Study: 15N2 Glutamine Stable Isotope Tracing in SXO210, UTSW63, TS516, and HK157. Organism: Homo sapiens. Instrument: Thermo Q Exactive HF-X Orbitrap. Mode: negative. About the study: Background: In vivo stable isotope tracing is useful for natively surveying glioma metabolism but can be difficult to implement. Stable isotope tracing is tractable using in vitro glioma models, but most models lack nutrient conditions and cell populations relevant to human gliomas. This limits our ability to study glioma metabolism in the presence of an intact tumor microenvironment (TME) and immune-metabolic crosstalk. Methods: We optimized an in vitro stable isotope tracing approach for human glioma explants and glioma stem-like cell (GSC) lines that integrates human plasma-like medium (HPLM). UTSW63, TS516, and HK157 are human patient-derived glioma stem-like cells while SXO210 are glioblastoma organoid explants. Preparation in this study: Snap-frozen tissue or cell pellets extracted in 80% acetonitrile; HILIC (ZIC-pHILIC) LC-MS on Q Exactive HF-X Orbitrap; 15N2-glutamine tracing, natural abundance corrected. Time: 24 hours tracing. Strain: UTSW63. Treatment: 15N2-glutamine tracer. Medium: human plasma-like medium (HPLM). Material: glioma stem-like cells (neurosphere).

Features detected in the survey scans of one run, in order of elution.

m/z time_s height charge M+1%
198.954 247 1.2e5 - -
101.080 247 5.0e4 - -
179.023 247 3.5e4 - -
342.825 247 3.2e4 - -
199.134 247 3.1e4 - -
194.940 248 1.0e5 - -
105.017 248 5.5e4 - -
220.990 248 5.0e4 - -
185.014 248 3.4e4 - -
113.061 249 3.0e4 - -
126.019 250 5.9e4 - -
212.027 250 5.7e4 - -
223.919 250 4.5e4 - -
224.861 252 6.3e4 - -
898.998 252 5.1e4 - -
238.900 252 4.9e4 - -
73.018 253 7.0e4 - -
384.830 253 6.4e4 - -
139.975 253 4.7e4 - -
384.985 254 5.4e4 - -
393.060 254 3.0e4 - -
190.054 255 7.7e4 - -
168.993 255 6.6e4 - -
254.874 255 5.6e4 - -
721.398 255 3.4e4 - -
242.985 256 1.6e5 - -
99.045 256 4.0e4 - -
135.045 256 3.0e4 - -
296.006 258 7.5e4 - -
305.864 258 3.4e4 - -
213.018 259 1.3e5 - -
207.945 259 3.0e4 - -
212.027 260 5.1e4 - -
223.028 260 4.5e4 - -
122.967 260 4.2e4 - -
384.959 261 7.9e4 - -
168.985 261 6.6e4 - -
146.046 261 5.0e4 - -
139.007 261 3.1e4 - -
133.991 262 1.7e5 - -
80.965 262 3.7e4 - -
843.442 262 3.5e4 - -
214.939 263 1.3e5 - -
159.066 263 3.8e4 - -
385.111 265 5.4e4 - -
101.079 265 5.2e4 - -
185.014 265 4.7e4 - -
720.897 265 4.3e4 - -
877.993 265 4.0e4 - -
134.047 266 2.7e5 - -
158.082 266 3.9e4 - -
152.017 267 5.6e4 - -
292.917 267 5.2e4 - -
822.938 267 3.4e4 - -
135.045 267 3.1e4 - -
241.010 268 3.2e4 - -
168.949 269 9.0e4 - -
124.974 269 8.3e4 - -
188.939 269 7.0e4 - -
224.858 269 6.6e4 - -
94.964 269 6.0e4 - -
73.018 269 5.1e4 - -
101.042 269 4.4e4 - -
326.110 269 3.2e4 - -
822.437 272 4.8e4 1 83
230.913 272 4.7e4 - -
158.126 272 3.9e4 - -
228.985 272 3.0e4 - -
289.891 272 3.0e4 - -
185.014 272 3.0e4 - -
208.095 273 5.5e4 - -
203.987 273 4.1e4 - -
146.028 274 2.1e5 - -
168.985 274 8.3e4 - -
231.005 274 5.3e4 - -
228.031 274 4.3e4 - -
168.010 274 3.7e4 - -
321.896 274 3.0e4 - -
160.015 275 1.2e5 - -
169.030 275 1.2e5 - -
212.015 275 6.3e4 - -
210.005 275 3.5e4 - -
76.970 276 4.5e5 - -
168.050 276 4.7e4 - -
85.029 277 4.0e5 - -
166.016 277 3.9e4 - -
99.045 277 3.3e4 - -
185.057 277 3.0e4 - -
278.845 279 6.4e4 - -
136.044 279 3.3e4 - -
125.000 280 2.6e5 - -
136.991 280 8.7e4 - -
149.994 281 9.4e4 - -
236.861 281 5.5e4 - -
135.985 281 3.3e4 - -
225.007 281 3.1e4 - -
148.061 282 1.5e5 - -
124.973 282 8.7e4 - -
162.960 282 8.6e4 - -
94.963 282 6.5e4 - -
95.986 282 4.7e4 - -
212.987 282 4.0e4 - -
269.248 282 3.3e4 - -
137.035 283 1.8e5 - -
168.948 283 1.0e5 - -
198.965 283 7.8e4 - -
260.093 283 6.4e4 - -
321.052 283 5.8e4 - -
384.831 283 5.4e4 - -
168.993 283 4.8e4 - -
79.957 283 4.6e4 - -
229.043 283 4.0e4 - -
280.057 283 3.8e4 - -
166.015 283 3.6e4 - -
304.083 283 3.5e4 - -
264.031 283 3.1e4 - -
302.104 285 9.2e4 - -
140.986 285 7.8e4 - -
211.964 285 6.4e4 - -
318.078 285 4.9e4 - -
87.046 285 3.8e4 - -
206.046 285 3.0e4 - -
305.079 286 1.2e5 - -
278.060 286 9.9e4 - -
385.115 286 3.8e4 - -
294.034 286 3.8e4 - -
141.013 287 5.8e4 - -
212.080 287 4.9e4 - -
94.998 287 4.7e4 - -
243.135 288 4.2e4 - -
110.024 288 4.1e4 - -
73.031 289 4.0e4 - -
142.929 289 3.0e4 - -
270.101 290 3.5e5 - -
204.913 290 3.3e5 - -
308.890 290 4.5e4 - -
243.062 292 1.9e5 - -
326.851 292 5.0e4 - -
279.039 292 3.1e4 - -
112.040 293 1.3e5 - -
182.988 293 6.1e4 - -
180.926 293 5.4e4 - -
139.051 293 4.3e4 - -
229.113 293 3.7e4 - -
342.825 293 3.5e4 - -
202.037 294 7.6e4 - -
178.934 294 5.6e4 - -
262.872 294 4.4e4 - -
244.905 295 1.2e5 - -
224.013 295 4.0e4 - -
225.007 295 3.3e4 - -
168.949 296 9.8e4 - -
82.954 296 8.9e4 - -
169.031 296 8.6e4 - -
110.976 296 7.9e4 - -
73.041 296 4.3e4 - -
135.031 297 1.8e5 - -
260.879 297 1.2e5 - -
100.985 297 6.2e4 - -
100.022 297 4.2e4 - -
222.885 297 3.9e4 - -
144.066 297 3.1e4 - -
276.853 299 4.7e4 - -
109.040 299 3.9e4 - -
169.030 300 1.1e5 - -
168.985 300 7.2e4 - -
164.978 300 5.9e4 - -
187.097 300 3.8e4 - -
220.887 301 2.6e5 - -
124.974 302 6.5e4 - -
228.932 302 4.7e4 - -
310.877 302 4.6e4 - -
330.901 302 3.4e4 - -
180.952 303 1.2e5 - -
248.057 303 8.3e4 - -
73.018 303 4.9e4 - -
228.984 303 4.3e4 - -
230.045 304 8.2e4 - -
238.910 304 7.3e4 - -
222.936 304 5.7e4 - -
360.849 304 4.0e4 - -
424.828 304 3.6e4 - -
149.994 306 8.3e4 - -
155.037 306 3.1e4 - -
310.935 307 4.4e4 - -
179.014 307 3.4e4 - -
326.908 308 9.9e4 - -
269.212 308 3.3e4 - -
115.040 309 3.1e5 - -
128.010 310 4.2e5 - -
286.916 310 2.2e5 - -
342.882 310 8.8e4 - -
304.888 310 3.8e4 - -
94.998 310 3.5e4 - -
103.040 311 4.6e5 - -
302.890 311 2.3e5 - -
83.025 311 4.1e4 - -
118.918 311 3.4e4 - -
211.964 313 5.5e4 - -
340.924 313 3.2e4 - -
376.906 313 3.2e4 - -
173.082 313 3.0e4 - -
119.010 314 4.0e4 - -
169.011 315 5.7e4 - -
358.856 316 5.2e4 - -
119.059 316 4.8e4 - -
278.903 316 4.4e4 - -
254.884 316 4.1e4 - -
190.993 316 3.7e4 - -
344.875 316 3.2e4 - -
206.967 316 3.2e4 - -
116.972 317 2.4e5 - -
172.098 317 8.0e4 - -
294.877 317 4.3e4 - -
226.083 317 3.7e4 - -
229.119 317 3.3e4 - -
158.126 319 3.2e4 - -
135.986 319 3.0e4 - -
114.980 320 5.3e4 - -
270.942 321 8.9e4 - -
224.858 321 6.0e4 - -
212.080 321 4.8e4 - -
352.938 321 4.3e4 - -
408.854 321 4.2e4 - -
87.047 321 4.0e4 - -
385.114 321 3.8e4 - -
384.834 321 3.6e4 - -
157.028 321 3.4e4 - -
73.041 321 3.4e4 - -
296.006 321 3.3e4 - -
204.970 322 2.4e5 - -
141.013 322 1.0e5 - -
352.945 322 5.3e4 - -
122.022 323 8.2e4 - -
194.020 323 3.7e4 - -
368.912 323 3.3e4 - -
220.944 324 3.8e5 - -
384.893 324 1.3e5 - -
368.919 324 1.2e5 - -
440.859 324 4.1e4 - -
222.942 324 3.6e4 - -
163.072 326 1.3e5 - -
286.973 326 1.2e5 - -
118.969 326 8.0e4 - -
158.970 326 6.8e4 - -
224.859 326 5.2e4 - -
482.870 326 5.0e4 - -
352.104 326 4.0e4 - -
119.037 326 4.0e4 - -
314.927 326 3.9e4 - -
238.916 326 3.2e4 - -
136.999 327 5.4e5 - -
223.093 327 7.2e4 - -
408.912 327 4.6e4 - -
199.049 327 3.8e4 - -
392.880 327 3.6e4 - -
155.947 327 3.2e4 - -
254.961 328 1.3e5 - -
361.150 328 6.1e4 - -
181.009 329 2.9e5 - -
318.864 329 8.3e4 - -
196.983 329 8.1e4 - -
119.011 329 5.4e4 - -
228.983 329 4.6e4 - -
131.071 329 3.6e4 - -
127.040 329 3.0e4 - -
506.888 329 3.0e4 - -
132.012 330 8.1e4 - -
424.886 330 5.5e4 - -
185.082 330 4.0e4 - -
216.990 330 3.1e4 - -
265.023 330 3.1e4 - -
246.074 331 3.0e5 1 13
236.918 331 1.7e5 - -
249.049 331 1.7e5 - -
140.986 331 1.7e5 - -
181.015 331 1.4e5 - -
178.051 331 1.0e5 - -
262.048 331 7.9e4 - -
147.045 331 7.0e4 - -
173.082 331 6.6e4 - -
204.064 331 6.1e4 - -
222.030 331 4.7e4 - -
271.105 331 4.6e4 - -
152.010 333 3.5e4 - -
130.087 334 2.8e5 - -
215.032 335 9.6e4 - -
101.080 335 4.6e4 - -
99.045 335 3.1e4 - -
390.894 336 4.0e4 - -
157.999 336 3.2e4 - -
156.993 338 7.7e4 - -
228.064 338 6.7e4 - -
224.856 338 6.3e4 - -
267.073 338 6.2e4 - -
170.079 338 3.7e4 - -
188.046 338 3.7e4 - -
294.903 338 3.3e4 - -
280.957 338 3.1e4 - -
212.090 340 2.9e5 1 9
215.065 340 1.1e5 - -
400.867 340 7.4e4 - -
466.896 340 6.3e4 - -
157.026 340 3.9e4 - -
176.093 341 4.1e4 - -
113.061 341 3.2e4 - -
240.085 342 5.7e4 - -
146.082 342 5.3e4 - -
320.919 342 3.2e4 - -
300.106 343 1.4e5 - -
322.088 343 4.7e4 - -
316.080 343 4.2e4 - -
374.919 343 4.1e4 - -
144.066 343 3.3e4 - -
102.056 343 3.2e4 - -
166.017 344 1.2e5 - -
302.947 347 1.9e5 - -
141.013 347 9.7e4 - -
169.030 347 5.9e4 - -
105.018 347 3.9e4 - -
157.027 348 4.7e4 - -
346.916 348 3.1e4 - -
130.051 349 1.5e5 - -
203.023 349 9.6e4 - -
145.050 349 5.2e4 - -
362.930 349 3.1e4 - -
276.943 351 4.5e4 - -
126.905 351 3.5e4 - -
224.858 352 5.7e4 - -
115.003 354 2.8e5 - -
321.896 354 7.3e4 - -
219.977 354 5.1e4 - -
211.965 354 4.1e4 - -
387.867 354 3.4e4 - -
101.042 354 3.1e4 - -
363.906 355 9.1e4 - -
164.938 355 6.7e4 - -
183.984 355 5.1e4 - -
168.949 355 4.8e4 - -
366.881 355 4.3e4 - -
527.912 355 3.3e4 - -
265.929 356 1.4e5 - -
146.970 356 7.7e4 - -
281.903 356 6.2e4 - -
350.907 356 5.4e4 - -
363.964 356 4.1e4 - -
223.919 356 4.0e4 - -
289.948 356 3.9e4 - -
403.899 356 3.8e4 - -
379.880 356 3.6e4 - -
273.076 356 3.2e4 - -
146.999 357 1.5e5 - -
146.932 357 1.3e5 - -
347.932 357 1.2e5 - -
148.970 357 9.7e4 - -
331.958 357 6.8e4 - -
249.955 357 6.6e4 - -
147.963 357 5.6e4 - -
204.000 357 5.6e4 - -
184.981 357 5.0e4 - -
445.909 357 4.8e4 - -
239.893 357 3.4e4 - -
101.981 358 1.6e5 - -
103.040 358 1.3e5 - -
159.965 358 1.1e5 - -
305.922 358 8.2e4 - -
157.970 358 8.0e4 - -
429.935 358 4.3e4 - -
337.870 358 4.2e4 - -
203.023 359 1.2e5 - -
119.037 359 3.9e4 - -
242.034 359 3.5e4 - -
294.960 361 3.7e4 - -
416.898 362 4.9e4 - -
264.953 362 4.1e4 - -
141.022 362 3.5e4 - -
342.882 362 3.4e4 - -
381.008 363 3.7e4 - -
158.995 363 3.4e4 - -
105.019 364 5.0e4 - -
447.034 364 3.1e4 - -
141.026 365 3.4e4 - -
162.960 365 3.1e4 - -
140.986 367 2.0e5 - -
225.064 367 9.2e4 - -
307.067 367 5.2e4 - -
288.060 367 4.3e4 - -
285.085 368 7.9e4 - -
241.038 368 6.1e4 - -
160.061 368 5.4e4 - -
119.011 368 5.3e4 - -
323.041 368 5.3e4 - -
124.973 368 5.2e4 - -
142.996 368 4.7e4 - -
151.026 368 4.3e4 - -
193.009 368 3.8e4 - -
187.001 369 1.3e5 - -
141.026 369 7.9e4 - -
117.055 369 6.2e4 - -
275.012 369 5.8e4 - -
